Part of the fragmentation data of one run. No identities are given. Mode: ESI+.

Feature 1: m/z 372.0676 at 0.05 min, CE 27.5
peak_mz,Rel. Int.
90.977,829
98.985,999
174.993,666
184.774,417
189.862,490
237.266,461
257.262,441
269.262,430

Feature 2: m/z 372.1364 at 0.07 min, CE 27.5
peak_mz,Rel. Int.
78.949,222
83.108,207
90.977,511
97.006,419
97.009,307
98.985,999
141.846,192
164.921,280
174.993,567
327.078,398

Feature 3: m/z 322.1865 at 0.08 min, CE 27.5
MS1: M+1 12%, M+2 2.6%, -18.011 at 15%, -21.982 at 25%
peak_mz,Rel. Int.
65.981,999
97.007,322
107.967,96
157.050,114
180.895,139
187.097,191

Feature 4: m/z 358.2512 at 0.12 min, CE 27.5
peak_mz,Rel. Int.
55.967,90
66.036,972
90.977,175
91.055,999
95.999,94
97.006,271
133.832,83
149.024,425
159.021,119
164.921,979
204.913,86
215.084,245
222.880,505
232.909,230
306.941,87
331.178,81
351.679,80

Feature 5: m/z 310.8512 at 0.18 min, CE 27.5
peak_mz,Rel. Int.
70.054,25
78.993,23
84.021,26
97.009,102
106.951,47
143.847,25
164.921,999
260.197,28
268.825,27

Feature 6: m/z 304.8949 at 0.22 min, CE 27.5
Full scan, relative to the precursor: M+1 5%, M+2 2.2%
peak_mz,Rel. Int.
90.977,999
97.006,24
97.009,33

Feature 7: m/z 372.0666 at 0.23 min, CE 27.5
peak_mz,Rel. Int.
89.898,264
90.977,645
97.007,999
98.985,992
104.877,290
107.967,294
174.993,672
198.866,309
208.957,276
226.084,314
251.001,396
301.245,313
308.007,268
327.078,559
361.186,329
362.837,358
368.840,341

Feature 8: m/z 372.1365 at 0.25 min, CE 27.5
peak_mz,Rel. Int.
57.013,258
69.988,216
72.971,228
79.971,251
89.919,212
90.977,999
97.007,772
98.032,254
98.985,542
125.869,196
157.118,222
164.921,484
174.993,321
269.798,215
288.155,229
327.079,767

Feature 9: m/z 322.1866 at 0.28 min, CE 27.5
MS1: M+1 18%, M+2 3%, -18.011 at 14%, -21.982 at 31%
peak_mz,Rel. Int.
52.920,333
89.875,375
97.007,999
180.895,513
187.097,655
237.873,332

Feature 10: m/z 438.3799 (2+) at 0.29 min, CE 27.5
peak_mz,Rel. Int.
66.388,194
66.390,386
66.392,124
89.060,592
90.977,196
97.006,125
97.009,145
133.086,788
151.097,135
158.965,90
164.921,525
177.112,150
195.123,101
232.909,99
234.904,135
239.150,999
674.163,86
727.461,91

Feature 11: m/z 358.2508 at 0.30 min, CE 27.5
peak_mz,Rel. Int.
65.003,91
90.977,137
91.055,999
97.007,445
149.024,559
164.921,877
172.214,103
215.084,260
222.880,434
248.087,101
254.263,118
275.141,157
276.176,122

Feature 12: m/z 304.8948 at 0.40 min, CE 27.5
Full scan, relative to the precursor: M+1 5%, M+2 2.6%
peak_mz,Rel. Int.
65.998,151
66.000,31
90.977,999
97.006,35
97.009,33
168.967,21

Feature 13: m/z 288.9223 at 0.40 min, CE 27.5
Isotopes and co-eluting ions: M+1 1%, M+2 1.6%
peak_mz,Rel. Int.
90.977,999
97.006,26
220.935,143

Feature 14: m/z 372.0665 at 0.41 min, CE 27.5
peak_mz,Rel. Int.
65.981,999
65.983,503
83.869,131
97.006,262
98.985,383
152.035,120
159.042,119
174.993,227
265.709,125
267.762,141
327.078,399

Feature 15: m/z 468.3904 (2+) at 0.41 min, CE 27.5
peak_mz,Rel. Int.
66.393,165
66.396,178
66.399,861
66.401,210
89.060,830
90.977,188
97.008,279
128.954,319
133.086,999
177.113,398
186.933,141
264.929,242
283.175,746
383.884,155
570.815,196
631.331,155
688.374,173
852.662,158

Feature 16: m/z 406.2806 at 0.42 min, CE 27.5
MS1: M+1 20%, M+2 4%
peak_mz,Rel. Int.
59.962,206
80.875,241
97.007,717
147.079,240
148.829,230
150.981,258
158.957,237
164.921,999
185.081,628
241.271,230
261.839,257

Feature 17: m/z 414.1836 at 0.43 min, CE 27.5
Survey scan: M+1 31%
peak_mz,Rel. Int.
50.041,267
55.983,256
80.004,283
82.903,241
97.007,808
102.129,324
102.885,275
156.897,254
164.921,690
204.901,325
250.057,341
306.851,287
318.688,313
327.079,999
328.728,299

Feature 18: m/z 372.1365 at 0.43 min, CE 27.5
peak_mz,Rel. Int.
58.031,252
82.025,354
90.977,999
92.969,251
97.006,502
97.009,645
98.985,888
158.964,310
159.042,341
174.993,837
195.978,303
212.024,280
270.912,268
327.079,589
356.388,292
358.353,331

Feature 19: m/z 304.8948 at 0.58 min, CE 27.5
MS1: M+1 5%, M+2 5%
peak_mz,Rel. Int.
66.000,152
66.002,24
90.977,999
97.005,26
97.009,30
168.967,21

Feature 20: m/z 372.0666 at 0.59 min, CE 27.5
peak_mz,Rel. Int.
55.915,255
90.977,999
97.007,763
98.985,790
100.973,233
105.885,230
174.993,306
186.003,262
188.086,281
190.243,290
242.130,284
323.079,274
327.079,637
334.801,270

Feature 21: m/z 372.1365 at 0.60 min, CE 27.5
peak_mz,Rel. Int.
59.015,167
83.870,175
90.977,999
97.009,450
98.985,573
118.849,148
136.954,170
159.042,203
164.920,308
174.993,210
178.866,152
180.967,198
238.131,171
256.312,165
267.283,160
314.349,171
327.079,599
346.427,202

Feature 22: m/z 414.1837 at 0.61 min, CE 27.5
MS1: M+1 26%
peak_mz,Rel. Int.
80.949,442
83.027,314
90.977,999
97.008,722
115.957,288
118.910,274
162.838,298
164.921,828
179.948,279
220.936,548
229.851,335
281.186,300
305.249,305
327.078,969
369.125,619

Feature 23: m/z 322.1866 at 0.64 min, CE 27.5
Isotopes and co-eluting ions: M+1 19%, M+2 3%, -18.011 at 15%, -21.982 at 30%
peak_mz,Rel. Int.
68.967,304
85.102,307
97.007,999
107.967,295
108.890,316
157.050,474
169.118,317
187.097,600
244.259,373
291.205,370
314.286,279

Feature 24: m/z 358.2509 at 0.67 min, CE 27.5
peak_mz,Rel. Int.
54.905,76
90.977,86
91.055,650
92.861,76
97.006,159
97.009,184
101.996,87
149.024,338
164.921,999
173.841,81
188.933,75
209.081,87
215.083,300
216.773,94
222.880,470
232.908,90
332.214,103

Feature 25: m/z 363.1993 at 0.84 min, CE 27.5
peak_mz,Rel. Int.
90.977,453
158.964,288
226.952,32
363.200,999

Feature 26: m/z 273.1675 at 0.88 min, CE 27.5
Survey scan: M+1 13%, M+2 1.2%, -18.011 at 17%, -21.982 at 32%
peak_mz,Rel. Int.
161.100,8
273.168,999

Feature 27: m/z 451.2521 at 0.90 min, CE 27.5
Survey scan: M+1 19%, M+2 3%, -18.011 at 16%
peak_mz,Rel. Int.
57.070,36
83.050,161
117.011,121
135.021,52
165.032,316
175.016,129
231.079,65
275.069,102
313.120,58
321.029,101
331.131,999
339.040,136
369.183,39
377.092,463
387.194,199
395.103,544
433.155,193
451.253,537

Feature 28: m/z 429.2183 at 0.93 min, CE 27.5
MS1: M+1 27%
peak_mz,Rel. Int.
59.050,16
67.045,7
71.050,8
80.949,30
96.922,7
97.006,8
97.009,13
102.964,6
158.053,6
196.866,10
205.874,6
228.966,6
272.084,8
273.175,6
316.377,7
347.971,6
396.755,6
429.218,999

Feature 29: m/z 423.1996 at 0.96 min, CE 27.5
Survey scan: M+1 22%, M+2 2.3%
peak_mz,Rel. Int.
423.200,999
423.260,5

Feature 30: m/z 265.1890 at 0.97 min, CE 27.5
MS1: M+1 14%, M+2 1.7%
peak_mz,Rel. Int.
80.949,22
97.008,5
122.072,7
181.065,27
191.105,8
265.189,999

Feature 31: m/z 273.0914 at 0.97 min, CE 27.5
peak_mz,Rel. Int.
96.922,6
97.007,7
273.092,999

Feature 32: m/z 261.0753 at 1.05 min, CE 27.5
peak_mz,Rel. Int.
80.949,458
82.946,999
97.007,673
99.095,215
126.038,212
143.064,567
159.118,262
172.948,207
173.096,875
174.953,979
192.963,244
234.008,300
243.101,563
261.075,521

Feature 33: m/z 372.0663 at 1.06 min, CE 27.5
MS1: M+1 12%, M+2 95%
peak_mz,Rel. Int.
59.050,57
80.949,245
97.007,137
98.985,999
103.076,46
133.086,76
140.904,43
159.042,123
174.993,791
196.866,56
198.863,64
235.050,113
251.001,314
257.741,54
287.017,40
293.173,55
327.008,49
327.078,109

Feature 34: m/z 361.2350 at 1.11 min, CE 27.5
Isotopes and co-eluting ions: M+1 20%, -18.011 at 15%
peak_mz,Rel. Int.
57.071,16
69.077,14
97.007,50
129.019,156
134.853,14
172.956,41
173.959,25
185.082,90
190.967,29
191.970,25
223.119,39
231.916,14
244.222,18
252.290,15
275.070,15
343.227,30
361.236,999

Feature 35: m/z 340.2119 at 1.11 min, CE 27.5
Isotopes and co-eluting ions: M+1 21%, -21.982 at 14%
peak_mz,Rel. Int.
66.971,96
66.973,110
80.949,159
97.006,219
102.874,100
103.071,102
104.031,95
149.024,154
151.997,107
164.921,999
174.128,183
222.880,323
224.877,192
243.081,101
288.160,125
322.250,192

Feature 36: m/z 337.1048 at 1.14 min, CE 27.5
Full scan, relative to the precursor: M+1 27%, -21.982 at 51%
peak_mz,Rel. Int.
80.949,123
82.946,50
90.885,16
97.008,73
123.081,16
195.232,19
286.743,18
337.105,999

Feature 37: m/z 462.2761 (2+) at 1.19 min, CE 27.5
peak_mz,Rel. Int.
65.780,26
65.782,196
69.034,22
80.949,31
97.007,68
119.086,999
120.089,549
121.093,140
130.058,21
135.081,220
136.084,159
137.087,42
147.066,27
148.069,20
282.143,28
283.144,27
417.219,55

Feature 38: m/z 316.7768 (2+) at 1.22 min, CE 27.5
peak_mz,Rel. Int.
66.009,487
80.949,999
82.946,462
90.002,44
97.008,166
108.085,42
112.855,44
140.904,105
152.041,43
155.071,53
159.653,46
180.894,48
198.863,136
200.734,44
213.140,48
261.509,47
271.205,45
448.354,46

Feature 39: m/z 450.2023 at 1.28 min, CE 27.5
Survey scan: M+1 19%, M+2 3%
peak_mz,Rel. Int.
80.949,94
97.006,37
409.176,999
450.202,31

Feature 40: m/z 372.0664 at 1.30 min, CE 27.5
peak_mz,Rel. Int.
58.949,222
80.949,715
82.946,235
97.005,355
97.008,999
98.985,554
126.098,216
174.993,562
205.161,231
217.144,256
249.284,235
327.080,297

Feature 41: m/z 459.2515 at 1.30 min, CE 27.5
peak_mz,Rel. Int.
80.949,999
82.946,128
90.977,144
97.005,239
97.008,447
164.921,298
206.895,168
213.859,120
216.923,160
222.879,241
223.818,112
224.877,149
263.867,115
301.065,139
343.132,360
358.132,242
390.077,117
455.199,134

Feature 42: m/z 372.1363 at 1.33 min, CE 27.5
peak_mz,Rel. Int.
80.949,630
82.946,175
90.977,338
97.007,511
98.985,421
174.993,350
186.896,157
219.132,152
235.100,169
251.002,193
290.837,161
293.351,152
304.140,161
327.078,999
342.211,149
347.114,164
348.695,150

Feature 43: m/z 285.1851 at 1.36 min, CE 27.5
peak_mz,Rel. Int.
69.071,37
80.949,567
81.071,33
85.066,222
90.977,265
95.086,46
97.007,70
98.985,34
125.000,41
160.977,57
164.921,999
166.917,33
207.117,34
222.969,45
225.128,124
257.724,32
267.175,59
285.184,56

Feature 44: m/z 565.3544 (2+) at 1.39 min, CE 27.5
peak_mz,Rel. Int.
89.060,229
97.008,106
105.070,999
121.065,60
124.922,40
125.278,37
133.086,276
164.921,43
177.113,77
190.427,44
225.127,68
251.143,40
346.137,40
382.202,43
542.896,37
688.385,47
783.313,40
1035.935,45

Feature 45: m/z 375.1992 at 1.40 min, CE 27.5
peak_mz,Rel. Int.
70.878,45
80.949,150
82.946,61
97.006,81
97.009,100
157.170,90
164.921,335
180.895,81
211.080,75
219.175,155
306.852,194
310.244,44
332.912,56
338.778,54
342.058,46
358.197,141
368.220,44
375.199,999

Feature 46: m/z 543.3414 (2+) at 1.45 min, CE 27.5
peak_mz,Rel. Int.
87.045,57
89.060,236
97.009,101
103.908,50
104.108,79
105.070,999
121.065,66
133.086,188
164.921,165
177.112,103
184.074,63
266.899,46
485.062,174
621.474,46
655.862,54
655.922,48
988.165,48
1057.084,55

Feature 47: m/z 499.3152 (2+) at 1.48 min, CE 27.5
peak_mz,Rel. Int.
80.949,75
89.060,250
90.977,223
97.008,88
105.071,999
106.074,96
121.065,60
133.086,214
158.964,336
164.921,130
177.112,55
216.923,47
226.952,395
227.573,47
294.879,81
665.987,46
688.327,47
927.803,49

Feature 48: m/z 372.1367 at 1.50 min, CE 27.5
peak_mz,Rel. Int.
50.041,250
50.940,334
80.949,554
90.977,575
97.007,999
98.985,949
113.098,274
145.873,324
174.993,560
209.884,322
235.051,332
251.001,425
253.034,353
267.167,383
310.144,411
327.079,916
327.989,352

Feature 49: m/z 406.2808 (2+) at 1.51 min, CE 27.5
peak_mz,Rel. Int.
66.397,180
66.399,999
66.401,238
80.949,278
97.006,330
97.009,155
101.766,135
139.823,134
155.951,164
164.921,888
185.081,228
222.880,799
280.838,158
479.374,150
520.378,143
530.580,133
634.971,140
677.788,143

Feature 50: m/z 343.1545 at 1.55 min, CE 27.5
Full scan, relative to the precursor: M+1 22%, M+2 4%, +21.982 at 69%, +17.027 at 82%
peak_mz,Rel. Int.
80.949,347
90.977,107
97.007,62
105.034,391
148.936,28
158.965,30
163.076,999
164.921,99
216.924,31
240.233,89
244.093,26
306.852,25

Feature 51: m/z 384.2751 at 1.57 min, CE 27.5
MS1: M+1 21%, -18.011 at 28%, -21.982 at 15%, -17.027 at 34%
peak_mz,Rel. Int.
50.907,107
56.060,124
62.914,121
80.949,310
97.008,502
103.076,147
109.095,133
119.967,127
164.921,413
180.895,290
195.139,326
207.175,207
209.117,225
229.101,121
237.112,999
283.154,264
293.174,146

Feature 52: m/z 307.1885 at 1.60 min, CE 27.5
peak_mz,Rel. Int.
90.977,45
97.007,32
164.921,999
180.895,61
219.175,20
220.178,45
307.189,223

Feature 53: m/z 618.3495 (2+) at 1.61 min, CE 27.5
peak_mz,Rel. Int.
97.006,155
97.009,150
101.061,98
111.045,325
129.055,373
147.066,306
183.102,488
201.113,999
220.935,107
228.136,919
288.922,205
313.021,102
328.189,467
357.148,98
401.218,293
701.045,98
879.258,93
1168.064,92

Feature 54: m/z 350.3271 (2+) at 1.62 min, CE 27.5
peak_mz,Rel. Int.
50.961,104
57.071,112
66.277,852
74.097,180
80.949,141
85.102,98
89.060,433
90.977,175
97.008,240
133.086,180
151.097,999
164.921,586
222.879,148
224.877,279
241.031,119
246.299,99
257.063,93
278.212,316

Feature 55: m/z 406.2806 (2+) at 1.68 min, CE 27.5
peak_mz,Rel. Int.
59.051,256
66.566,999
66.568,431
80.949,290
90.214,235
90.977,260
97.007,512
164.921,588
165.429,210
168.773,212
173.528,205
185.081,690
207.069,262
222.880,713
259.154,212
410.854,207
548.489,230
695.629,226

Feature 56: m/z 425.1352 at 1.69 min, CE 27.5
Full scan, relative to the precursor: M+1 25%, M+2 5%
peak_mz,Rel. Int.
89.893,26
90.977,156
97.006,72
107.071,27
133.086,44
164.921,50
195.068,27
220.935,146
235.965,23
270.923,25
288.922,77
305.001,30
306.852,127
336.029,28
357.148,999
365.195,32
398.174,29
417.205,46

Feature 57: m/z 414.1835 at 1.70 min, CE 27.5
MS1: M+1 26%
peak_mz,Rel. Int.
80.949,736
82.946,347
90.977,942
97.006,768
97.009,390
102.128,932
164.921,543
173.211,303
193.801,319
204.116,345
243.244,379
294.299,353
327.079,999
353.981,337
355.117,313
369.348,401
376.958,371
399.085,339

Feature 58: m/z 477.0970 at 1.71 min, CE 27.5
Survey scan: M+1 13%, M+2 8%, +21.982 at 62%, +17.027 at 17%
peak_mz,Rel. Int.
64.062,35
80.948,66
97.008,145
98.958,41
101.119,41
113.080,36
137.834,48
164.921,999
199.214,36
222.879,112
225.032,43
282.836,42
290.866,39
357.148,795
398.174,68

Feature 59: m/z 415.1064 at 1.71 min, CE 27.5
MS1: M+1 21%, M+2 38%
peak_mz,Rel. Int.
68.027,28
78.040,25
80.949,280
82.946,60
90.977,85
97.007,86
102.128,30
117.958,29
119.086,467
148.107,26
164.921,32
165.026,26
220.935,98
277.164,30
288.923,40
345.035,33
357.148,999
396.272,28

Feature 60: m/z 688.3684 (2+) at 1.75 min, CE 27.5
peak_mz,Rel. Int.
97.007,203
101.060,127
111.045,323
129.055,549
133.086,293
147.066,284
171.102,105
183.102,400
201.113,999
228.136,367
298.155,320
323.140,409
328.189,117
329.159,138
357.148,118
358.151,102
401.218,455
451.186,135

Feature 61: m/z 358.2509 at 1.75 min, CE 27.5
peak_mz,Rel. Int.
50.038,34
59.050,40
91.055,999
97.006,73
97.009,77
117.139,40
149.024,483
164.921,398
187.181,70
205.087,64
209.081,44
215.084,87
221.122,42
222.880,177
271.145,48
341.091,45
344.382,43

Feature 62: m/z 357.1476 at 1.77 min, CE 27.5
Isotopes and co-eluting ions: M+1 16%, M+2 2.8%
peak_mz,Rel. Int.
56.001,20
80.949,26
90.977,217
97.008,92
164.921,66
175.015,22
208.958,24
220.935,187
288.923,45
312.369,27
341.199,26
354.720,27
357.148,999

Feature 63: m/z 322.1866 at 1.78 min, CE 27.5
peak_mz,Rel. Int.
63.022,72
66.069,999
73.985,81
97.008,255
107.967,110
121.107,84
138.109,89
150.832,79
164.921,102
180.895,148
187.097,122
189.942,82
208.134,109

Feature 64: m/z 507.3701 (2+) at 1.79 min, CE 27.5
peak_mz,Rel. Int.
71.086,117
85.102,109
87.045,117
89.060,999
97.007,153
100.713,73
102.068,169
107.071,86
133.086,845
149.118,104
155.100,157
177.113,558
221.139,160
233.729,78
306.853,163
371.163,121
563.449,80
813.954,86

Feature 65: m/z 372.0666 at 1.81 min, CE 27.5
peak_mz,Rel. Int.
67.958,279
75.053,280
90.977,493
97.006,619
97.009,643
98.985,999
105.852,335
107.071,401
162.874,272
174.992,625
327.056,287
327.079,939

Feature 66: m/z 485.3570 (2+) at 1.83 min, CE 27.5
peak_mz,Rel. Int.
71.086,147
85.102,117
87.045,112
89.060,999
97.007,124
102.068,125
107.071,71
124.081,104
133.086,910
134.089,73
149.118,125
164.921,78
177.113,378
199.126,90
221.139,77
222.880,60
283.176,59
939.171,54

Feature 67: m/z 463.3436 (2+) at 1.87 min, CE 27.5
peak_mz,Rel. Int.
65.894,487
71.086,234
85.102,175
87.045,85
89.060,860
97.008,141
102.068,57
107.071,81
124.081,121
133.086,999
146.094,51
149.118,156
155.100,105
164.921,78
177.113,429
199.126,85
221.139,150
283.176,61

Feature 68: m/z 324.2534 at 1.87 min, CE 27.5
peak_mz,Rel. Int.
57.071,85
81.071,23
149.024,999
167.034,38
191.071,93
205.086,81
209.081,128
252.196,25

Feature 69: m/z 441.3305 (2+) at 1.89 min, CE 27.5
peak_mz,Rel. Int.
66.400,325
71.086,286
85.102,204
87.045,120
89.060,999
90.977,380
97.006,118
124.081,94
131.071,63
133.086,875
134.089,69
149.118,152
155.099,74
158.964,251
175.097,108
177.113,385
199.126,69
221.139,116

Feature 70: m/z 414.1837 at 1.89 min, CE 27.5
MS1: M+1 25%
peak_mz,Rel. Int.
63.962,85
66.062,219
66.064,999
67.952,93
75.961,91
80.949,238
82.946,215
90.977,283
97.006,236
97.009,177
110.913,81
149.049,80
164.921,216
220.936,132
231.733,89
304.838,95
327.079,155
349.159,94

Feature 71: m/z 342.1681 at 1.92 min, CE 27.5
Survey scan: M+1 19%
peak_mz,Rel. Int.
65.976,205
65.978,69
80.949,104
87.895,24
90.977,24
96.882,22
97.006,41
97.009,49
112.902,20
164.921,67
180.802,21
183.777,25
219.175,65
230.982,25
301.142,999

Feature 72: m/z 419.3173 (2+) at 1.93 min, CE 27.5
peak_mz,Rel. Int.
66.400,399
71.086,328
85.102,220
89.060,999
90.977,85
97.006,75
97.008,103
102.068,67
107.071,83
133.086,848
146.094,94
149.117,111
164.921,159
177.113,373
199.126,92
221.139,166
415.423,69
537.730,63

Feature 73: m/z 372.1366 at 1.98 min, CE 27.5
peak_mz,Rel. Int.
65.037,79
90.977,234
97.007,351
98.985,208
149.142,69
168.161,71
173.204,73
174.993,156
192.060,79
253.895,83
254.864,76
268.264,257
269.268,999
271.092,87
274.188,69
312.222,71
327.078,152
358.355,75

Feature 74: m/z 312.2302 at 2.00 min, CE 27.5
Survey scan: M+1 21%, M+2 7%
peak_mz,Rel. Int.
59.050,35
65.888,523
89.060,45
90.977,89
97.006,137
98.985,999
107.967,83
155.047,315
158.965,37
159.042,210
161.974,34
164.921,98
205.871,37
211.110,182
215.105,89
249.185,38
267.173,51
305.946,37

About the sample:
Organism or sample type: Homo sapiens
Instrument: Thermo Q Exactive Orbitrap
Method: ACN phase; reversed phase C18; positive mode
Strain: TERT-hWA
Extract: ACN phase
Time: day 19
Material: Adipocyte spheroids
Treatment: adipogenic differentiation cocktail
Study: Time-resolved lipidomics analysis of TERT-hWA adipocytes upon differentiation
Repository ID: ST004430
